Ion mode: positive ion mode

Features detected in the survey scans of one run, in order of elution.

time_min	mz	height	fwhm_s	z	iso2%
0.04	102.090	1.2e1	2	-	-
0.07	208.921	3.0e0	4	-	-
0.07	115.932	2.0e0	4	-	-
0.08	154.981	1.4e1	2	-	-
0.08	110.024	5.1e0	3	-	-
0.08	113.966	3.2e1	3	-	-
0.08	146.932	4.1e0	4	-	-
0.09	101.052	9.0e0	6	-	-
0.10	131.986	2.0e0	4	-	-
0.11	303.886	7.1e0	4	-	-
0.13	107.948	7.1e0	5	-	-
0.14	185.007	1.1e1	4	-	-
0.14	151.961	7.1e0	5	-	-
0.15	114.970	1.0e1	8	-	-
0.16	273.894	3.0e0	4	-	-
0.16	111.983	3.0e0	5	-	-
0.17	275.891	6.1e0	5	-	-
0.19	159.964	1.2e1	10	-	-
0.19	144.954	2.0e0	4	-	-
0.21	159.722	2.0e0	2	-	-
0.23	112.960	8.1e0	5	-	-
0.23	100.505	3.0e0	6	-	-
0.24	153.941	5.1e0	5	-	-
0.25	211.944	2.0e0	6	-	-
0.25	102.025	9.1e0	4	-	-
0.25	143.042	4.1e0	3	-	-
0.25	209.937	3.0e0	3	-	-
0.25	235.905	2.0e0	6	-	-
0.26	135.949	1.1e1	6	-	-
0.26	119.047	3.0e0	3	-	-
0.28	158.007	2.0e1	3	-	-
0.29	139.032	1.1e1	3	-	-
0.30	117.935	1.5e1	9	-	-
0.30	109.961	3.0e0	4	-	-
0.30	263.892	5.1e0	4	-	-
0.31	128.954	2.1e1	4	-	-
0.31	187.965	6.1e0	7	-	-
0.31	195.983	2.0e0	4	-	-
0.32	142.967	2.0e1	6	-	-
0.33	241.922	4.3e0	5	-	-
